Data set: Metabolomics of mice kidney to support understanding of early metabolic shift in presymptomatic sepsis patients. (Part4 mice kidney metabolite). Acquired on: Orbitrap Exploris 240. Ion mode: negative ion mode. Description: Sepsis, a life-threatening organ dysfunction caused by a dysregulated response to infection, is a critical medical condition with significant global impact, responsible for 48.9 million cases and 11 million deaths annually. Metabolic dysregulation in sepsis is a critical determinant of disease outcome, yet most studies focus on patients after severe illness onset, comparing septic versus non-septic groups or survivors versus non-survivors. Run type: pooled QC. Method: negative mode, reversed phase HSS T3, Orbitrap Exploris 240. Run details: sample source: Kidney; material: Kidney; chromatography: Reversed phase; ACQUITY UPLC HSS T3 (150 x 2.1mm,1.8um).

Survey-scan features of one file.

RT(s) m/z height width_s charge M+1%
375 364.152 6.6e4 3 - -
375 446.176 6.3e4 4 - -
376 503.198 4.2e5 3 - -
376 759.890 2.0e5 3 2 93
376 389.204 1.5e5 3 - -
376 488.273 1.5e5 3 - -
376 605.258 1.2e5 3 - -
376 273.008 7.9e4 3 - -
377 261.088 4.3e5 3 - -
377 245.013 3.5e5 3 - -
377 125.873 2.4e5 7 - -
377 145.051 2.3e5 3 - -
377 827.400 1.6e5 3 2 77
377 127.870 1.4e5 7 - -
377 429.236 1.2e5 3 - -
377 401.204 2.8e5 3 1 18
377 471.208 1.5e5 3 - -
377 393.191 1.2e5 3 - -
377 500.309 1.2e5 3 - -
377 599.228 1.1e5 3 - -
377 727.369 7.8e4 3 2 65
377 303.912 6.9e4 4 - -
377 346.162 6.8e4 3 - -
378 311.943 3.0e5 3 - -
378 372.214 1.5e5 3 - -
378 301.914 1.4e5 3 - -
378 330.203 1.2e5 5 - -
378 344.219 1.0e5 3 - -
378 358.198 9.8e4 3 - -
378 314.172 9.6e4 3 - -
378 795.920 9.2e4 4 2 100
378 542.245 9.0e4 5 - -
378 686.348 8.2e4 3 - -
378 444.160 7.2e4 4 - -
378 387.139 6.1e4 3 - -
379 778.927 3.3e5 3 2 85
379 487.162 2.3e5 2 - -
379 300.193 2.3e5 3 - -
379 388.245 2.2e5 3 - -
379 530.356 1.7e5 3 - -
379 692.293 1.6e5 3 - -
379 450.095 1.0e5 2 - -
379 657.358 7.6e4 4 - -
379 303.005 6.4e4 3 - -
379 721.866 6.2e4 3 - -
379 369.178 6.1e4 3 - -
379 329.081 4.1e5 3 1 11
379 343.148 3.7e5 3 1 15
379 220.065 3.2e5 3 - -
379 297.143 3.0e5 3 - -
379 356.017 2.8e5 3 - -
379 328.073 2.6e5 3 - -
379 319.052 2.2e5 3 1 17
379 370.084 2.1e5 3 - -
379 355.028 2.0e5 3 - -
379 512.230 1.9e5 3 - -
379 407.193 1.9e5 3 - -
379 316.151 1.8e5 3 - -
379 372.083 1.6e5 3 - -
379 345.125 1.5e5 3 - -
379 230.153 1.4e5 3 - -
379 365.130 1.3e5 3 - -
379 185.166 1.2e5 3 - -
379 357.251 1.2e5 3 - -
379 357.025 1.1e5 3 - -
379 442.066 1.1e5 3 - -
379 265.132 1.1e5 3 - -
379 358.084 1.1e5 3 - -
379 318.044 1.1e5 3 - -
379 397.068 1.1e5 3 - -
379 387.055 1.0e5 3 - -
379 515.238 9.7e4 3 - -
379 475.011 8.9e4 3 - -
379 498.341 8.5e4 5 - -
379 346.198 8.3e4 5 - -
379 403.220 8.1e4 3 - -
379 362.054 8.0e4 3 - -
379 314.134 7.4e4 3 - -
379 358.015 7.2e4 3 - -
379 480.207 6.7e4 3 - -
379 829.452 6.7e4 3 - -
379 546.211 6.6e4 3 - -
379 333.076 6.1e4 3 - -
379 377.027 6.1e4 3 - -
380 458.298 2.5e5 3 - -
380 492.197 1.1e5 3 - -
380 501.218 1.1e5 3 - -
380 608.367 9.3e4 3 - -
380 428.216 8.7e4 3 - -
380 510.234 8.2e4 3 - -
381 687.393 9.8e4 3 - -
381 687.811 8.2e4 3 2 53
381 267.081 8.1e4 3 - -
381 588.250 7.6e4 3 - -
381 769.412 7.2e4 5 - -
381 863.368 6.9e4 3 - -
381 676.324 3.7e5 3 2 69
381 290.115 2.3e5 3 - -
381 121.029 1.3e5 5 - -
381 571.799 1.2e5 2 - -
